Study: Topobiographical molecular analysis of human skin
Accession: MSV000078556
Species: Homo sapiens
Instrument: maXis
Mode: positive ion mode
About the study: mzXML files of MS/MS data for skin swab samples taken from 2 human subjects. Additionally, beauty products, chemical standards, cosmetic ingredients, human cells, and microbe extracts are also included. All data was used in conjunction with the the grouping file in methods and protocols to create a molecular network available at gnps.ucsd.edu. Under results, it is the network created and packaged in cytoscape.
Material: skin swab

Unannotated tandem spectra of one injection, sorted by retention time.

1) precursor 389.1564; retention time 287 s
mz|height
101.0596|2
155.1078|2
201.1384|2
217.0841|2
251.0461|3
252.1432|2
265.0393|2
267.1226|3
273.0262|6
286.1321|2
331.2128|2
340.1896|3
387.1760|7
389.1554|100

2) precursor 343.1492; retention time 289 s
mz|height
105.0316|68
106.0320|9
133.0999|6
150.0636|6
163.0734|100
164.0764|14
165.1344|6
178.0876|7
214.0211|6
235.1121|6
268.1230|6
289.1702|6
291.1986|6
341.1253|6

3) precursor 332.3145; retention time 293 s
mz|height
96.9961|8
98.1036|7
105.0308|34
123.0806|12
147.1155|8
149.0579|100
149.0910|11
150.0611|13
189.1174|9
261.0667|8
270.2777|12
279.2305|10
315.1673|8
332.3141|100

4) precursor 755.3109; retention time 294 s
mz|height
117.0691|9
131.0860|11
155.0841|11
158.0884|6
167.0812|10
191.0361|6
209.1295|10
243.2106|7
253.1526|7
319.1258|7
365.1324|10
582.3268|7
695.3076|8
755.3077|100

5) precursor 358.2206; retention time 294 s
mz|height
97.0607|4
103.0749|15
104.9538|4
105.0327|30
106.0361|4
124.1209|4
139.0765|4
141.0877|11
161.1155|9
163.0734|100
164.0764|14
254.1361|5
289.2008|4
301.1037|4

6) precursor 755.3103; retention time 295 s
mz|height
107.0882|8
119.0842|12
173.0868|7
193.0971|7
295.0857|7
335.1808|7
399.2482|9
440.2448|7
575.3051|8
614.2905|8
688.4326|7
721.4343|7
751.3462|13
755.3087|100

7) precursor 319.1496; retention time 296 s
mz|height
107.0787|8
121.0646|14
145.0956|9
163.0690|9
177.0878|8
179.1764|9
243.0990|9
259.0901|18
268.1329|9
274.1796|9
309.1397|9
317.1071|9
317.1652|10
319.1496|100

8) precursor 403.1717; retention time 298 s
mz|height
105.0309|10
129.0530|6
163.0740|14
183.0979|7
201.1101|28
202.1126|4
255.1609|4
281.1416|5
311.1414|5
329.1548|4
351.1792|3
387.2027|7
401.2166|11
403.1711|100

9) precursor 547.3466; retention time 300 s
mz|height
107.0853|15
125.0935|24
153.0895|16
217.1366|16
227.1305|25
359.2414|66
369.2273|42
370.2214|24
387.2340|100
388.2416|31
511.3239|34
529.3322|77
530.3389|21
547.3529|52

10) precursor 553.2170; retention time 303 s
mz|height
105.0340|21
111.0464|12
123.1131|8
144.1012|7
147.1241|8
159.1201|8
177.0898|20
244.2196|8
257.1658|8
399.2440|11
535.3256|14
550.2783|9
551.3200|8
553.2162|100

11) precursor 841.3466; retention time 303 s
mz|height
123.0829|7
131.0840|9
146.0697|6
209.1283|8
231.1147|8
265.1626|6
280.1764|12
349.2001|6
369.1914|6
421.2073|11
439.9158|7
464.2628|6
601.2581|9
841.3481|100

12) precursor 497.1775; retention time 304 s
mz|height
125.0954|2
211.1263|2
233.0807|1
253.1428|2
259.0865|1
261.1088|7
291.1893|1
325.2159|2
381.0907|2
403.1866|1
463.3040|2
495.2133|1
495.2924|2
497.1760|100

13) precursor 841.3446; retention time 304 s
mz|height
123.0822|11
129.0692|9
131.0834|10
153.0671|7
179.0863|7
193.1001|12
195.1161|12
221.1290|14
222.1334|9
313.1240|7
421.1891|7
541.2314|12
547.3565|9
841.3475|100

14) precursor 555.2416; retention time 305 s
mz|height
117.0719|5
119.0854|5
131.0837|11
143.1045|11
227.1250|7
317.1653|5
353.2216|4
495.2236|7
499.3035|5
503.3356|5
511.5325|4
535.3245|7
536.2866|6
555.2413|100

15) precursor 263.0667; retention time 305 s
mz|height
128.0298|8
172.0345|7
185.1279|9
189.0739|7
193.0807|7
200.9612|7
208.1321|8
209.1529|5
215.0553|6
253.1232|8
261.1090|100
263.0630|5

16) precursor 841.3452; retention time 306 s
mz|height
95.0880|10
117.0694|15
155.0835|13
167.0863|10
169.0985|11
195.1095|11
204.0933|9
221.1292|12
293.1705|11
339.1988|10
481.2161|9
634.3887|9
839.3193|12
841.3471|100

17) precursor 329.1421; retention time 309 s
mz|height
105.0325|18
135.1160|26
149.0581|62
153.1281|16
191.1769|100
201.1049|14
209.1882|19
217.1918|15
268.2625|33
279.2278|13
295.2228|14
297.2434|18
315.1223|23
329.1384|95

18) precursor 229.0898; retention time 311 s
mz|height
127.0733|11
153.0941|6
159.0309|6
162.0224|5
167.0006|11
173.0556|6
185.0060|8
193.0504|6
201.0429|5
209.0598|5
215.0174|5
220.0830|10
221.0367|15
229.0886|100

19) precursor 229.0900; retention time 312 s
mz|height
95.0499|10
105.0305|12
109.1017|13
127.1152|19
131.0824|8
142.0252|9
142.9722|8
185.0151|11
203.0241|11
211.0966|8
215.0873|9
220.0826|8
227.1610|13
229.0890|100

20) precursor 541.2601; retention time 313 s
mz|height
105.0345|15
109.0338|11
182.1615|11
239.0738|12
280.1609|14
283.1884|15
388.1628|11
405.3289|14
414.6805|18
468.3284|12
498.4897|20
505.3174|14
521.3547|14
541.2615|100

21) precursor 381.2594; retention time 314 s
mz|height
100.0827|7
163.0717|7
169.1236|7
171.0631|7
177.0873|11
205.0913|8
230.9999|7
249.1407|10
261.1344|7
365.2216|8
378.2061|8
379.0937|10
379.2061|10
381.2586|100

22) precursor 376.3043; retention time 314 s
mz|height
95.0848|12
105.0323|48
111.0430|10
123.0440|10
129.0566|19
135.1168|16
151.0976|13
177.0899|100
183.1000|19
191.1792|29
201.1090|14
255.1586|14
275.0759|8
364.6860|8

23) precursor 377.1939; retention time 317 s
mz|height
105.0318|23
135.1138|11
157.1191|10
177.0897|45
183.0987|8
191.1767|7
192.1783|7
201.1092|7
209.1902|8
273.1675|7
357.2249|7
368.6986|6
375.2223|6
377.1954|100

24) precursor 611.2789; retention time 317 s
mz|height
105.0317|15
133.0963|10
153.1284|14
177.0900|34
257.0650|11
345.0954|11
361.0963|13
379.1075|12
414.1795|100
414.6836|35
415.6824|13
579.3870|13
593.3691|13
609.3208|10

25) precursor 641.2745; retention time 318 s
mz|height
105.0677|9
117.0687|9
129.0695|12
209.0450|9
215.1368|15
322.1841|9
401.1448|11
419.2435|10
560.2691|10
605.4006|11
627.3843|9
638.3964|11
639.3201|10
641.2751|100

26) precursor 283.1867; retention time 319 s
mz|height
125.0619|6
158.9921|5
165.0733|7
190.1140|5
191.1731|4
202.0673|4
217.1507|5
222.1568|6
227.1391|4
243.1038|5
245.2209|4
252.2647|7
265.1419|7
283.1862|100

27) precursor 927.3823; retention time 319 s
mz|height
117.0675|13
157.1011|14
222.1374|13
234.1378|12
247.1374|19
362.1918|11
432.9378|13
507.2433|15
677.9834|13
678.9714|11
797.0528|15
923.0115|51
924.0179|24
927.3840|100

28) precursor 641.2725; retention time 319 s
mz|height
111.0778|13
129.0689|17
131.0801|11
227.1212|13
227.1481|12
300.2884|14
334.1444|11
337.1106|13
379.1670|11
398.1796|11
402.1487|14
607.3953|12
639.3689|14
641.2749|100

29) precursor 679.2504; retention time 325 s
mz|height
105.0305|3
287.0817|3
294.2232|3
337.1021|72
338.1036|14
363.2079|4
365.1342|100
366.1372|32
367.1414|6
373.1980|3
518.2316|3
545.3300|3
623.3849|3
677.4282|3

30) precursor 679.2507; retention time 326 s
mz|height
107.0841|2
145.1053|3
155.1029|2
189.1256|3
299.6875|2
309.7343|2
337.1023|40
338.1083|7
365.1341|100
366.1356|19
367.1378|6
381.1362|2
443.1743|3
645.3314|2

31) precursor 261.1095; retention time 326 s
mz|height
103.0520|6
117.0675|6
125.0936|11
137.1000|7
143.0791|7
143.1068|17
157.1275|7
160.9813|7
209.1571|7
210.1041|7
231.0723|8
241.2674|8
245.2289|11
261.1086|100

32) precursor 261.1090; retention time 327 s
mz|height
103.0399|7
123.1173|7
125.0931|20
141.1143|7
171.1023|7
172.1033|10
189.1064|11
194.1206|8
197.1890|8
205.1566|7
225.1855|12
258.2743|10
259.2793|32
261.1082|100

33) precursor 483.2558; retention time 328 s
mz|height
135.1192|7
177.0886|9
229.1210|8
239.1772|13
263.1251|13
264.1307|16
273.1650|17
295.1309|8
305.1815|7
351.2127|7
370.6748|9
387.2857|8
449.3016|11
483.2558|100

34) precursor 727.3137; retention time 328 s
mz|height
95.0828|8
105.0674|13
107.0472|10
119.0896|8
133.0983|12
163.0691|8
184.0716|13
199.1135|12
337.1099|20
391.2397|8
416.0636|10
634.2880|9
724.4507|14
727.3060|100

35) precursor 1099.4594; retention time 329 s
mz|height
95.0837|14
155.0831|22
171.1177|16
273.1635|22
329.1299|12
417.2430|16
477.2570|14
560.2784|12
799.3564|15
859.3648|19
860.3692|23
919.4028|13
979.4184|13
1099.4562|100

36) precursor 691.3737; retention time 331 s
mz|height
111.0425|29
129.0543|18
201.1096|24
273.1672|100
274.1721|24
401.2128|48
402.2200|13
473.2708|38
474.2751|22
601.3229|46
602.3256|24
673.3792|43
674.3817|26
675.3841|12

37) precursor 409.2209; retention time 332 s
mz|height
105.0291|10
119.0468|17
177.0900|43
191.1046|100
192.1092|11
201.1106|22
202.1144|9
273.1715|15
274.1237|7
275.0495|7
287.1805|18
391.2108|8
406.2154|7
407.2379|13

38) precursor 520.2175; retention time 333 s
mz|height
105.0322|36
124.9973|13
149.0585|100
163.0733|16
184.0706|91
193.0828|36
269.1725|12
289.1332|10
293.0987|47
332.2101|10
337.1245|19
480.9758|11
517.3076|19
518.3209|13

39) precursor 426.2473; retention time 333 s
mz|height
105.0315|11
119.0482|42
127.0552|8
136.9204|8
177.0894|69
191.1051|100
192.1098|11
215.1264|11
273.1675|16
305.1066|12
323.1161|10
341.1278|21
391.2000|11
409.2133|11

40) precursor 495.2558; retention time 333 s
mz|height
105.0314|2
149.0959|2
163.1138|4
261.1076|3
303.1738|2
336.7625|2
337.0997|3
347.2817|2
400.1736|2
439.3163|2
461.3146|5
463.3018|3
493.3089|3
495.2551|100

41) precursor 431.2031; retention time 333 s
mz|height
109.0628|6
135.0808|6
149.0581|7
215.1355|8
228.1830|8
283.1905|6
317.2426|6
341.1306|10
373.2323|6
399.0766|6
400.1617|6
415.2431|7
429.2720|10
431.2018|100

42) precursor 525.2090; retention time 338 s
mz|height
105.0302|4
111.0408|4
183.1029|5
215.1834|3
227.0283|3
237.1777|3
265.0783|3
295.2265|3
377.1924|11
465.2912|4
467.3124|6
509.4253|4
523.3629|4
525.2086|100

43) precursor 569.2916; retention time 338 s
mz|height
115.0563|7
141.0695|6
189.0792|7
251.1341|6
253.1343|6
275.2045|7
337.1005|10
338.1090|8
421.6731|6
531.3756|6
549.3000|9
565.3441|7
567.3404|9
569.2920|100

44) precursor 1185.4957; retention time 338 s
mz|height
169.1003|18
221.1239|22
765.3533|22
825.3613|16
826.3746|21
885.3812|20
945.4041|19
946.4133|16
1005.4259|22
1006.4330|16
1065.4512|17
1066.4417|14
1183.5504|13
1185.4930|100

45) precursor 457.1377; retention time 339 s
mz|height
105.0340|26
106.0362|8
127.1157|8
159.1150|8
177.0888|52
178.0946|21
216.1791|9
281.0431|9
298.1545|13
303.2327|8
348.2012|8
413.2160|9
455.1404|11
457.1385|100

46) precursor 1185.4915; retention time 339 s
mz|height
167.0871|17
191.0801|13
195.1185|13
383.2356|13
765.3430|17
826.3607|12
945.4050|18
946.4082|17
1005.4266|34
1065.4542|33
1066.4431|16
1067.4485|14
1125.4636|14
1185.4923|100

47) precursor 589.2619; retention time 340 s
mz|height
105.0312|5
111.0463|6
138.0900|4
149.0571|8
167.1041|4
314.1729|4
337.0977|4
338.0919|5
351.1182|8
410.3263|19
411.3237|4
428.3360|4
572.3778|5
589.2609|100

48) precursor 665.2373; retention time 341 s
mz|height
153.0891|10
171.1125|10
259.0854|10
337.1036|49
338.1099|16
349.2000|12
351.1191|100
352.1255|13
353.2277|10
365.1381|23
367.1922|13
386.2536|11
416.2324|11
631.4097|13

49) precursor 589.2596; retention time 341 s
mz|height
195.1053|10
234.1714|12
261.1081|16
351.1189|20
385.2071|10
399.2387|11
401.2340|12
501.7320|10
569.3375|17
573.2947|11
586.3195|32
587.2752|11
587.3250|14
589.2617|100

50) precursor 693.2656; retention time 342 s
mz|height
93.0716|10
107.0829|10
115.0520|10
192.1452|10
251.1846|10
274.2160|10
351.1200|100
352.1225|22
365.1342|71
366.1404|30
418.2224|12
444.2589|10
526.2643|11
691.4120|13

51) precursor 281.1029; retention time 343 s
mz|height
105.0321|14
106.0361|6
129.0201|9
141.0205|6
166.9999|7
177.0879|5
185.0118|4
186.0188|5
203.0234|8
226.0837|21
257.0696|9
275.0778|12
279.2314|8
281.1032|100

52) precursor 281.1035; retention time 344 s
mz|height
105.0312|17
107.0828|5
177.0906|12
178.9955|9
185.0097|14
201.1111|8
203.0208|6
221.0283|8
226.0869|12
257.0716|9
275.0813|15
276.0858|6
279.2267|18
281.1035|100

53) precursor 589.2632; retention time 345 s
mz|height
111.0840|7
112.9885|7
149.0570|6
201.1498|6
262.1118|6
327.1598|7
381.2409|6
429.6840|7
555.3690|6
569.2599|7
571.3491|8
587.2792|13
587.3589|9
589.2596|100

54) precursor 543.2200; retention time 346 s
mz|height
105.0307|6
111.0421|3
124.0035|2
177.0889|5
201.1096|4
202.1125|3
247.9682|2
261.1218|2
498.4910|4
505.3680|3
507.3814|3
525.3651|3
541.3857|3
543.2177|100

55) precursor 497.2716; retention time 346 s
mz|height
94.0754|6
105.0353|14
107.0478|6
157.0128|6
171.1124|6
177.0839|6
179.1099|7
195.1219|6
204.1498|6
261.1310|6
271.0415|7
280.7267|8
295.2196|7
497.2704|100

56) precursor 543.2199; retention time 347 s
mz|height
177.0903|9
201.1125|7
261.1094|24
262.1120|7
349.0621|6
462.3280|5
480.4888|5
507.3665|6
507.5066|5
507.9950|5
509.9971|6
524.3575|5
540.1919|8
543.2183|100

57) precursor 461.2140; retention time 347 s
mz|height
137.0953|11
177.1622|13
193.1225|10
205.0513|9
217.1623|10
230.1061|11
235.1305|10
298.1475|11
331.1563|10
345.2394|14
353.1826|10
371.0806|10
400.0820|11
461.2115|100

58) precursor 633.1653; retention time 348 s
mz|height
105.0313|3
153.0303|2
163.0729|3
307.0926|100
308.0952|20
309.0972|3
349.0587|55
350.0613|8
367.0682|4

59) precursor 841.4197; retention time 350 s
mz|height
111.0430|5
201.1106|8
273.1717|3
369.1453|3
423.1936|4
441.2083|4
495.2596|4
569.2488|6
641.3126|7
642.3174|3
695.3582|4
837.4667|4
838.4640|3
841.4182|100

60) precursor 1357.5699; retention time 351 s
mz|height
1057.4600|11
1117.4886|28
1118.4790|13
1177.5005|17
1237.5073|21
1237.5465|20
1238.5424|11
1239.5311|15
1297.5447|28
1298.5547|23
1352.6060|11
1353.6125|12
1355.6025|11
1357.5631|100

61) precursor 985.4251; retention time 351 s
mz|height
143.0857|10
157.1036|12
209.1340|11
221.1281|12
223.1449|11
247.1375|12
303.2140|16
363.2320|25
423.2505|11
745.3422|20
746.3375|14
981.4608|11
982.4802|11
985.4248|100

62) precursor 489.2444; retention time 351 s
mz|height
123.0791|4
127.0687|4
182.0757|4
197.0095|6
261.0509|4
283.1873|4
312.1254|4
381.1869|4
469.3400|5
471.2995|6
471.3400|4
486.2563|4
487.2714|6
489.2453|100

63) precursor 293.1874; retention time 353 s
mz|height
98.9837|17
109.1008|8
123.1218|8
125.0908|12
129.0553|9
153.0297|100
154.0352|11
181.1254|10
201.1076|11
260.2035|9
274.1601|10
276.2148|10
277.2146|12
279.2288|12

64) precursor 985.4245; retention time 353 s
mz|height
123.0762|14
141.0656|13
143.0947|12
146.1081|13
171.0865|10
185.1269|14
189.0683|10
193.0969|15
195.1069|10
223.1465|14
233.1298|13
981.4913|10
983.4428|10
985.4269|100

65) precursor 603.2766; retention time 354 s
mz|height
105.0299|11
163.0751|10
204.1299|4
259.0939|5
261.1076|30
262.1128|11
313.2341|5
315.1772|8
365.1340|36
366.1365|11
367.1401|5
600.2916|4
601.3342|4
603.2764|100

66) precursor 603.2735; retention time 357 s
mz|height
141.1146|4
147.1008|10
153.0302|6
179.0915|7
261.1094|20
289.1369|5
293.1855|8
313.1650|5
315.1690|9
363.1691|5
365.1332|41
366.1408|10
587.3018|6
603.2754|100

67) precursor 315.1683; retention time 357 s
mz|height
105.0329|40
149.0582|99
150.0600|13
152.0774|5
173.1524|6
175.0110|10
177.0869|10
193.1250|6
217.1171|6
279.2321|7
281.2369|5
313.1570|10
313.1801|12
315.1681|100

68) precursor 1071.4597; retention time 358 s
mz|height
91.0534|19
105.0681|26
117.0677|16
131.0857|16
183.1131|15
208.1177|21
223.1513|24
263.1799|15
509.2859|17
711.3242|21
771.3588|17
891.3889|16
1067.5094|19
1071.4644|100

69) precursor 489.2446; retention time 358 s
mz|height
105.0742|5
164.0736|4
188.0337|4
217.1684|4
243.1785|4
273.1637|6
379.2758|4
453.3034|4
469.3295|5
473.2697|23
473.3674|5
474.2767|7
487.1829|7
489.2438|100

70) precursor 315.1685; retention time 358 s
mz|height
105.0332|39
119.0897|8
135.0708|9
149.0588|100
150.0620|26
177.0943|12
178.0924|7
243.2098|7
249.0027|6
281.1008|6
281.1635|6
299.0927|7
313.1608|15
315.1676|94

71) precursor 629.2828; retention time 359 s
mz|height
111.0792|9
293.1790|15
303.2468|10
316.1762|9
335.2190|17
337.1021|100
337.2045|14
338.1021|24
346.2417|9
370.2255|9
563.3419|15
571.3307|9
619.3906|13
627.3888|13

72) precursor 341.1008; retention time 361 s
mz|height
95.0906|7
105.0312|47
106.0349|8
109.0629|5
131.0869|5
137.0931|5
149.0583|7
163.0744|100
164.0770|10
204.1215|6
217.1009|5
240.1354|5
287.2365|5
339.1057|7

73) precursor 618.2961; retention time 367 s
mz|height
101.0587|7
105.0312|10
111.0417|14
129.0555|6
177.0892|9
201.1120|17
317.1313|19
318.1316|10
319.1236|9
320.1339|13
325.1160|10
601.3195|43
602.3223|19
618.2960|100

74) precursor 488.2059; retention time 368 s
mz|height
105.0324|12
123.0416|4
177.0893|10
226.0801|5
257.0684|13
275.0777|16
276.0803|5
317.1313|100
318.1306|13
320.1374|13
385.1166|10
439.1608|3
457.1726|30
458.1762|5

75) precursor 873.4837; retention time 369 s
mz|height
101.0584|12
109.1002|9
111.0437|27
129.0527|19
137.0919|7
183.1007|18
184.1030|7
201.1108|44
255.1550|12
273.1682|14
283.1337|7
365.1226|9
473.2737|20
873.4840|100

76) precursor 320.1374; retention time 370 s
mz|height
101.0597|6
111.0421|7
121.1011|6
125.0441|6
147.0313|7
163.0753|6
177.0881|7
179.1019|7
221.0056|8
221.0470|7
257.0649|17
275.0775|13
304.2306|7
320.1360|100

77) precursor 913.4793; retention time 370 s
mz|height
99.0432|5
201.1124|8
273.1752|6
298.1510|6
402.2205|7
439.1592|8
441.2104|9
442.2110|6
451.4915|6
495.2584|12
641.3090|6
642.3099|6
909.5207|8
913.4754|100

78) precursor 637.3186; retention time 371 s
mz|height
184.0703|3
319.1882|3
320.2072|2
337.1024|6
365.1288|5
367.2509|3
368.2444|3
491.2682|2
565.2635|4
610.3683|2
617.3339|2
634.2786|3
635.2781|3
637.3176|100

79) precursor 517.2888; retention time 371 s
mz|height
105.0680|6
111.0408|7
179.0142|5
219.0975|4
227.1249|11
245.1351|6
273.1687|5
307.2621|4
309.2727|5
313.1554|4
329.2768|6
429.7254|5
481.3484|5
517.2880|100

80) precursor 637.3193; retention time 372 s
mz|height
135.1216|9
163.0742|13
337.1017|11
355.2166|9
358.2036|10
365.1292|10
399.1743|10
400.2056|10
425.3557|8
485.7054|8
617.4323|9
634.3510|10
635.2600|9
637.3187|100

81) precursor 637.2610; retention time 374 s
mz|height
105.0326|7
149.0182|8
161.0949|5
177.0882|12
257.0670|8
317.2075|6
337.1031|11
365.1292|7
395.2653|5
420.7064|6
443.3521|5
459.3111|6
635.4026|5
637.2607|100

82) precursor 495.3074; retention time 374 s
mz|height
111.0452|10
174.0902|6
202.1692|6
245.0779|6
255.1621|7
265.0763|7
273.1696|100
274.1700|22
295.2021|8
327.1134|6
337.1404|12
377.2611|6
392.2512|6
477.2961|6

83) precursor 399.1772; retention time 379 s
mz|height
95.0490|8
105.0335|36
123.0755|11
127.1494|7
151.0940|12
177.0893|56
178.0930|17
206.0148|7
206.0975|8
306.2592|8
319.2810|19
397.2400|7
397.2917|8
399.1767|100

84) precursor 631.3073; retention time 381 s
mz|height
123.1174|7
163.7960|7
315.2239|7
318.2244|7
319.2196|14
337.1037|54
338.1114|10
417.2470|7
593.2881|8
617.4155|12
628.3764|9
629.3107|11
629.3855|14
631.3063|100

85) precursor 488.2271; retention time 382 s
mz|height
105.0323|92
123.0388|14
147.1264|9
149.0578|100
150.0634|14
177.0903|97
178.0922|31
237.1196|9
305.2129|10
332.1704|9
349.1630|54
350.1658|16
442.1918|24
485.3442|11

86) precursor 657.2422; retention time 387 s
mz|height
105.0321|21
107.0911|4
177.0891|17
233.1502|4
297.2420|4
313.1577|6
367.2417|5
378.1955|5
399.1764|4
639.4351|4
640.4171|4
641.4899|4
655.3748|6
657.2430|100

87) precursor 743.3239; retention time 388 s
mz|height
115.0541|10
137.0954|13
139.1445|9
177.0892|15
227.1229|12
329.1659|9
367.1303|12
401.2242|17
526.2914|8
577.2906|11
711.4521|9
729.5180|15
741.4062|21
743.3232|100

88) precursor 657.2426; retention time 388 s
mz|height
97.1038|35
109.1023|35
133.0832|47
207.0462|38
208.1404|36
343.1456|45
353.2135|47
365.1253|100
420.2881|35
453.3347|48
460.2752|35
639.4699|48
641.4866|70
657.2349|83

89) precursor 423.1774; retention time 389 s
mz|height
105.0329|5
107.0844|3
177.0889|9
181.1272|3
239.1439|5
301.1387|4
383.0856|3
403.2260|6
405.2905|4
407.2833|5
407.3384|7
420.2826|6
421.2732|6
423.1767|100

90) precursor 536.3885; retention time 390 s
mz|height
133.0849|9
271.2676|12
321.2676|8
501.3626|8
519.3557|7
527.8823|21
528.3754|22
528.8765|10
530.3519|15
530.8642|9
534.3284|10
534.3887|14
534.8389|8
536.3892|100

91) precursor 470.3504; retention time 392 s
mz|height
210.1148|11
227.2339|10
320.7467|9
370.7361|14
451.3624|14
453.3159|10
461.8368|100
462.3388|40
462.8427|14
464.3135|26
464.8166|22
468.2936|13
468.3888|27
470.3497|58
